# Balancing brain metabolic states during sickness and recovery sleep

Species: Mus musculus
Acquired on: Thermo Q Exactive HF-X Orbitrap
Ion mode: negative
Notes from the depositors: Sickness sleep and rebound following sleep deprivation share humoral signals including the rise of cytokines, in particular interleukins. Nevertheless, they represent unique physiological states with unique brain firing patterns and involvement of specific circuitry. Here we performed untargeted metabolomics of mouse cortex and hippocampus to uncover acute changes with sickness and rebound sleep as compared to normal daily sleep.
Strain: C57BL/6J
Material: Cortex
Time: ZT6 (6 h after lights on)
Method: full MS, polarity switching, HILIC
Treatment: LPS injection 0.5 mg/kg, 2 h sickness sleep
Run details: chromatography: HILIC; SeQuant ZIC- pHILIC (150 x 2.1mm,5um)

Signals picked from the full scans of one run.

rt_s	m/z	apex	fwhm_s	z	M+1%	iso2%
177	131.071	8.5e5	4	-	-	-
177	261.134	8.3e5	3	-	-	-
177	227.105	8.2e5	9	-	-	-
177	122.072	8.1e5	6	-	-	-
177	226.108	7.8e5	4	-	-	-
177	133.087	7.7e5	4	-	-	-
177	329.020	7.6e5	3	-	-	-
177	131.035	7.2e5	4	-	-	-
177	468.104	6.5e5	6	-	-	-
177	273.091	6.2e5	4	-	-	-
177	159.103	6.2e5	6	-	-	-
177	215.093	5.4e5	4	-	-	-
177	231.135	5.3e5	3	-	-	-
177	156.030	5.1e5	7	-	-	-
177	293.150	5.1e5	3	-	-	-
177	185.046	5.0e5	8	-	-	-
177	251.105	4.9e5	9	-	-	-
177	93.046	4.9e5	7	-	-	-
177	451.090	4.8e5	4	-	-	-
177	233.103	4.8e5	4	-	-	-
177	112.040	4.6e5	8	-	-	-
177	201.124	4.2e5	3	-	-	-
177	99.045	3.9e5	18	-	-	-
177	221.030	3.8e5	4	-	-	-
177	199.062	3.4e5	7	-	-	-
177	284.126	3.4e5	8	-	-	-
177	316.140	3.4e5	4	-	-	-
178	111.009	2.4e6	4	-	-	-
178	134.047	2.0e6	4	-	-	-
178	130.051	1.9e6	10	-	-	-
178	236.005	1.9e6	3	-	-	-
178	152.535	1.6e6	3	-	-	-
178	151.051	1.3e6	4	-	-	-
178	241.083	1.1e6	4	-	-	-
178	306.076	7.0e5	4	-	-	-
178	771.931	7.0e5	3	-	-	-
178	88.040	4.1e5	26	-	-	-
178	215.105	3.8e5	13	-	-	-
178	103.999	3.7e5	7	-	-	-
179	145.052	1.9e6	4	-	-	-
179	171.068	1.7e6	6	-	-	-
179	159.068	1.4e6	6	-	-	-
179	105.046	1.3e6	4	-	-	-
179	159.031	4.8e5	11	-	-	-
179	164.046	4.4e5	16	-	-	-
179	229.084	3.9e5	16	-	-	-
180	378.241	2.0e6	7	1	19	-
180	96.970	1.6e6	54	-	-	-
180	89.018	1.2e6	4	-	-	-
181	93.034	3.6e6	20	-	-	-
181	89.031	9.7e5	3	-	-	-
181	76.970	5.2e5	36	-	-	-
181	376.226	4.4e5	8	-	-	-
181	917.982	3.3e5	8	-	-	-
184	101.061	4.6e6	4	-	-	-
184	138.019	3.1e6	19	-	-	-
184	129.092	2.4e6	46	-	-	-
184	73.029	2.0e6	4	-	-	-
185	189.034	4.7e5	13	-	-	-
186	87.045	3.3e6	3	-	-	-
186	129.019	2.7e6	6	-	-	-
187	109.041	4.1e6	4	-	-	-
187	121.052	3.2e6	6	-	-	-
187	147.068	2.4e6	7	-	-	-
187	131.036	2.3e6	9	-	-	-
187	133.052	2.2e6	7	-	-	-
187	145.052	2.1e6	6	-	-	-
187	171.067	2.1e6	4	-	-	-
187	148.052	1.9e6	7	-	-	-
187	159.068	1.8e6	9	-	-	-
187	173.083	1.7e6	8	-	-	-
187	120.057	1.7e6	4	-	-	-
187	172.063	1.6e6	9	-	-	-
187	163.062	1.5e6	4	-	-	-
187	130.041	1.5e6	7	-	-	-
187	186.078	1.4e6	9	-	-	-
187	175.062	1.3e6	9	-	-	-
187	118.041	1.2e6	7	-	-	-
187	150.067	1.1e6	7	-	-	-
187	105.046	1.1e6	7	-	-	-
187	136.051	1.1e6	4	-	-	-
187	162.067	9.9e5	7	-	-	-
187	225.089	9.7e5	7	-	-	-
187	144.057	9.6e5	7	-	-	-
187	122.036	9.3e5	4	-	-	-
187	135.067	8.4e5	7	-	-	-
187	177.078	8.1e5	9	-	-	-
187	189.078	8.0e5	7	-	-	-
187	185.083	7.1e5	4	-	-	-
187	187.062	6.9e5	4	-	-	-
187	149.047	6.8e5	8	-	-	-
187	160.062	6.4e5	8	-	-	-
187	216.089	6.1e5	9	-	-	-
187	161.046	5.9e5	7	-	-	-
187	215.105	5.6e5	8	-	-	-
187	184.063	5.2e5	8	-	-	-
187	201.078	5.0e5	7	-	-	-
187	159.031	4.9e5	6	-	-	-
187	173.046	4.8e5	6	-	-	-
187	135.056	4.6e5	8	-	-	-
187	138.067	4.4e5	7	-	-	-
187	146.047	4.0e5	7	-	-	-
187	146.036	3.9e5	8	-	-	-
187	199.062	3.6e5	12	-	-	-
187	95.025	3.6e5	6	-	-	-
187	201.089	3.6e5	6	-	-	-
188	115.076	4.6e6	7	-	-	-
189	117.019	7.4e5	54	-	-	-
191	187.042	2.6e6	8	-	-	-
191	191.020	2.1e6	18	1	9	-
191	221.030	3.4e5	13	-	-	-
193	121.029	4.1e6	39	-	-	-
194	157.123	4.0e6	9	-	-	-
195	101.061	4.2e6	8	-	-	-
195	129.019	2.8e6	36	-	-	-
196	353.145	7.2e5	11	-	-	-
196	309.112	3.5e5	18	-	-	-
198	92.025	8.6e5	4	-	-	-
199	109.041	2.1e6	4	-	-	-
199	83.025	1.7e6	4	-	-	-
199	132.057	1.3e6	8	-	-	-
199	121.052	1.2e6	6	-	-	-
199	82.041	1.1e6	4	-	-	-
199	136.051	9.3e5	6	-	-	-
199	148.051	7.8e5	6	-	-	-
199	145.052	7.5e5	6	-	-	-
199	163.062	7.4e5	4	-	-	-
199	120.057	6.3e5	6	-	-	-
199	150.067	6.1e5	8	-	-	-
199	124.051	6.0e5	4	-	-	-
199	171.067	5.8e5	6	-	-	-
199	111.056	5.4e5	6	-	-	-
199	147.067	4.5e5	6	-	-	-
199	133.052	4.2e5	15	-	-	-
199	157.051	4.2e5	18	-	-	-
199	138.067	3.7e5	6	-	-	-
200	138.019	2.8e6	26	-	-	-
200	227.067	3.7e5	9	-	-	-
202	87.045	3.6e6	31	-	-	-
202	143.108	3.0e6	26	-	-	-
202	166.051	3.4e5	43	-	-	-
204	219.107	5.4e5	9	-	-	-
207	236.005	6.1e5	18	-	-	-
208	273.076	5.4e5	12	-	-	-
209	115.076	4.3e6	10	-	-	-
211	83.025	1.1e6	11	-	-	-
211	107.036	9.8e5	6	-	-	-
211	96.977	4.8e5	125	-	-	-
216	88.780	2.1e6	16	-	-	-
216	89.269	2.1e6	16	-	-	-
216	179.056	1.5e6	13	-	-	-
216	289.037	6.2e5	15	-	-	-
217	78.959	6.2e5	6	-	-	-
218	89.019	4.5e6	8	-	-	-
218	377.041	8.4e5	11	-	-	-
218	160.061	5.7e5	13	-	-	-
218	115.021	4.5e5	17	-	-	-
218	270.975	4.0e5	19	-	-	-
220	241.217	7.4e5	8	-	-	-
220	131.036	5.5e5	7	-	-	-
220	223.119	4.3e5	13	-	-	-
220	238.966	4.1e5	20	-	-	-
220	288.986	3.3e5	21	-	-	-
222	134.047	4.5e6	6	-	-	-
222	178.018	7.4e5	12	-	-	-
224	89.018	3.6e6	9	-	-	-
225	95.980	6.4e5	42	-	-	-
226	103.040	2.6e6	8	-	-	-
229	181.051	4.5e6	9	-	-	-
229	89.032	1.9e6	10	-	-	-
229	148.051	4.3e5	4	-	-	-
230	143.108	3.1e6	3	-	-	-
230	83.025	1.2e6	6	-	-	-
230	372.971	3.5e5	18	-	-	-
230	136.051	3.4e5	7	-	-	-
231	129.019	4.0e6	10	-	-	-
231	93.034	3.8e6	71	-	-	-
231	103.040	3.0e6	10	1	4	-
232	121.029	4.2e6	10	-	-	-
232	87.045	3.9e6	17	-	-	-
232	191.020	3.7e6	16	-	-	-
232	96.969	1.5e6	6	-	-	-
232	85.029	1.0e6	47	-	-	-
232	119.035	5.8e5	24	-	-	-
233	73.029	2.2e6	8	1	5	-
233	84.009	9.9e5	17	-	-	-
236	129.092	2.5e6	12	-	-	-
236	239.044	1.2e6	13	1	8	8
236	448.040	7.2e5	29	-	-	-
236	130.041	5.7e5	8	-	-	-
238	121.029	4.4e6	20	-	-	-
238	143.108	3.4e6	10	-	-	-
238	169.017	2.1e6	11	1	4	3
238	84.009	9.3e5	6	-	-	-
238	76.970	5.7e5	39	-	-	-
239	109.041	2.3e6	9	-	-	-
239	132.057	2.1e6	4	-	-	-
239	121.052	1.4e6	4	-	-	-
239	163.062	1.1e6	4	-	-	-
239	131.036	9.5e5	8	-	-	-
239	148.052	9.3e5	6	-	-	-
239	145.052	8.8e5	6	-	-	-
239	120.057	8.6e5	4	-	-	-
239	133.052	8.6e5	4	-	-	-
239	171.068	8.0e5	10	-	-	-
239	124.051	7.2e5	4	-	-	-
239	147.067	7.2e5	7	-	-	-
239	157.052	6.7e5	8	-	-	-
239	150.067	6.6e5	8	-	-	-
239	159.068	6.6e5	8	-	-	-
239	417.117	5.7e5	12	1	18	-
239	118.041	5.6e5	7	-	-	-
239	175.062	5.0e5	8	-	-	-
239	122.036	4.9e5	6	-	-	-
239	173.083	4.7e5	4	-	-	-
239	177.078	4.4e5	11	-	-	-
239	146.072	3.7e5	8	-	-	-
239	172.063	3.3e5	8	-	-	-
239	162.067	3.3e5	9	-	-	-
241	134.034	1.2e6	7	1	6	-
242	143.108	3.2e6	6	-	-	-
242	134.045	3.0e6	9	-	-	-
242	134.044	1.5e6	7	-	-	-
242	134.043	7.9e5	7	-	-	-
242	134.059	7.8e5	9	-	-	-
242	248.080	3.8e5	114	-	-	-
243	134.050	1.3e6	13	-	-	-
243	288.071	6.8e5	21	-	-	-
245	135.044	3.3e6	15	1	5	-
245	541.172	2.9e6	19	1	20	3
245	477.177	1.3e6	22	1	20	-
245	84.009	9.8e5	7	-	-	-
245	540.176	8.1e5	18	-	-	-
245	123.056	7.4e5	47	-	-	-
245	82.041	5.6e5	15	-	-	-
245	637.160	5.0e5	19	-	-	-
245	312.095	4.5e5	18	-	-	-
245	121.052	3.9e5	6	-	-	-
245	555.168	3.3e5	19	-	-	-
246	85.029	1.3e6	13	-	-	-
246	91.030	1.1e6	7	-	-	-
246	92.025	9.6e5	15	-	-	-
246	132.057	8.7e5	7	-	-	-
246	145.052	6.3e5	7	-	-	-
246	163.062	5.4e5	6	-	-	-
246	105.046	5.2e5	7	-	-	-
246	110.036	5.1e5	8	-	-	-
246	130.041	4.7e5	6	-	-	-
246	133.052	4.5e5	7	-	-	-
246	150.067	4.1e5	7	-	-	-
246	131.035	3.7e5	46	-	-	-
249	152.002	5.8e5	10	-	-	-
250	87.045	3.8e6	15	-	-	-
250	73.029	2.2e6	7	-	-	-
250	85.029	1.1e6	4	-	-	-
250	112.051	9.8e5	20	-	-	-
251	101.061	4.5e6	34	-	-	-
253	466.102	6.8e5	25	-	-	-
253	105.056	5.6e5	183	-	-	-
253	177.034	5.1e5	17	-	-	-
254	294.993	4.7e5	28	-	-	-
255	91.030	3.6e5	5	-	-	-
257	138.019	3.7e6	35	-	-	-
257	129.092	2.7e6	33	-	-	-
257	116.035	5.0e5	15	-	-	-
258	87.045	3.7e6	8	-	-	-
258	91.040	1.5e6	6	-	-	-
258	76.970	5.7e5	12	-	-	-
259	135.066	4.0e6	6	-	-	-
260	112.052	2.8e6	8	1	5	-
260	315.085	1.1e6	18	-	-	-
260	82.041	7.0e5	5	-	-	-
260	136.051	5.2e5	9	-	-	-
260	163.062	3.8e5	9	-	-	-
261	285.074	1.3e6	17	-	-	-
262	235.039	4.5e5	18	-	-	-
264	93.034	3.8e6	11	-	-	-
264	73.029	2.2e6	19	-	-	-
266	101.061	4.4e6	8	-	-	-
266	121.029	4.3e6	14	-	-	-
266	96.969	1.5e6	9	-	-	-
267	157.123	4.4e6	165	-	-	-
268	166.994	1.1e6	32	-	-	-
269	124.991	5.4e5	7	-	-	-
270	85.029	1.9e6	19	-	-	-
270	135.078	5.6e5	8	-	-	-
270	116.928	4.0e5	105	-	-	-
271	135.063	6.3e5	6	-	-	-
271	134.049	4.7e5	7	-	-	-
272	143.108	3.4e6	52	-	-	-
272	96.969	1.6e6	10	-	-	-
272	107.036	1.2e6	8	-	-	-
272	69.034	1.2e6	7	1	6	-
272	71.014	9.0e5	27	-	-	-
272	132.057	8.0e5	9	-	-	-
272	135.053	7.7e5	10	-	-	-
272	102.056	6.6e5	16	-	-	-
272	91.030	5.9e5	11	-	-	-
272	121.052	5.2e5	4	-	-	-
272	155.010	4.8e5	17	-	-	-
272	124.051	4.4e5	12	-	-	-
272	148.051	4.0e5	10	-	-	-
272	111.056	3.8e5	11	-	-	-
272	163.062	3.7e5	8	-	-	-
272	145.052	3.6e5	10	-	-	-
272	122.036	3.4e5	4	-	-	-
274	278.129	1.5e6	13	1	11	42
274	239.040	1.5e6	17	-	-	-
274	335.079	6.9e5	20	-	-	-
274	135.078	5.4e5	19	-	-	-
274	354.140	4.2e5	19	1	18	-
274	147.030	3.9e5	18	-	-	-
274	238.043	3.5e5	17	-	-	-
275	101.061	4.6e6	45	-	-	-
275	103.040	8.0e5	26	-	-	-
275	177.022	5.7e5	12	-	-	-
275	161.063	5.0e5	17	-	-	-
275	423.185	4.9e5	11	1	15	-
275	171.043	3.5e5	8	-	-	-
275	238.128	3.4e5	112	-	-	-
276	219.175	2.7e6	65	-	-	-
276	129.092	2.5e6	9	-	-	-
276	85.029	2.5e6	15	1	6	3
276	109.041	1.2e6	12	-	-	-
276	179.056	8.8e5	24	-	-	-
277	111.020	1.8e6	7	-	-	-
277	83.025	1.3e6	6	-	-	-
277	82.041	5.3e5	9	-	-	-
278	126.987	2.1e6	6	-	-	-
278	69.034	1.6e6	12	-	-	-
279	123.022	4.0e5	13	-	-	-
280	253.129	7.7e5	19	1	11	-
280	181.072	4.2e5	17	-	-	-
281	134.049	1.1e6	26	-	-	-
281	79.957	7.1e5	6	-	-	-
282	255.233	3.3e6	77	-	-	-
282	96.970	1.5e6	21	-	-	-
284	93.034	3.6e6	25	-	-	-
284	336.079	9.7e5	21	1	12	13
284	135.054	7.1e5	7	-	-	-
284	76.970	5.9e5	33	-	-	-
284	125.991	3.9e5	24	-	-	-
285	138.019	3.7e6	59	-	-	-
285	129.092	2.6e6	6	-	-	-
285	79.957	6.8e5	17	-	-	-
285	387.122	6.0e5	16	1	16	-
285	372.105	5.0e5	15	1	23	-
285	106.981	4.9e5	16	-	-	-
285	123.022	4.7e5	6	-	-	-
285	144.030	3.7e5	33	-	-	-
286	317.018	6.4e5	15	-	-	-
287	136.070	3.1e6	4	-	-	-
287	91.030	7.5e5	4	-	-	-
287	107.036	7.3e5	4	-	-	-
287	132.057	6.6e5	4	-	-	-
287	82.041	4.2e5	4	-	-	-
287	120.057	4.2e5	4	-	-	-
287	125.003	4.0e5	10	-	-	-
287	105.046	3.9e5	4	-	-	-
287	148.051	3.6e5	4	-	-	-
288	315.003	5.1e5	27	-	-	-
288	96.977	4.3e5	16	-	-	-
289	369.061	4.4e6	11	1	11	3
289	200.056	3.4e5	18	-	-	-
290	115.040	1.0e6	190	-	-	-
290	152.035	7.3e5	155	-	-	-
290	454.150	6.7e5	19	-	-	-
290	487.132	3.4e5	15	-	-	-
291	82.041	2.2e6	3	-	-	-
291	110.025	8.9e5	18	1	10	57
291	68.014	4.4e5	7	-	-	-
293	163.062	4.5e6	3	-	-	-
293	145.052	3.6e6	3	-	-	-
293	133.052	3.6e6	3	-	-	-
293	148.052	3.5e6	3	-	-	-
293	134.036	3.5e6	3	-	-	-
293	131.036	3.4e6	5	-	-	-
293	171.067	2.9e6	3	-	-	-
293	122.036	2.9e6	3	-	-	-
293	136.051	2.9e6	3	-	-	-
293	157.052	2.8e6	3	-	-	-
293	147.067	2.7e6	3	-	-	-
293	120.057	2.7e6	3	-	-	-
293	91.030	2.5e6	5	-	-	-
293	159.067	2.4e6	3	-	-	-
293	150.067	2.2e6	3	-	-	-
293	177.078	2.1e6	3	-	-	-
293	83.025	2.1e6	5	-	-	-
293	130.041	1.9e6	6	-	-	-
293	124.052	1.9e6	3	-	-	-
293	149.047	1.6e6	3	-	-	-
293	173.083	1.6e6	3	-	-	-
293	123.056	1.6e6	5	-	-	-
293	189.078	1.5e6	5	-	-	-
293	105.046	1.4e6	5	-	-	-
293	92.025	1.3e6	5	-	-	-
293	161.047	1.3e6	3	-	-	-
293	108.020	1.2e6	6	-	-	-
293	110.036	1.2e6	3	-	-	-
293	187.062	1.1e6	3	-	-	-
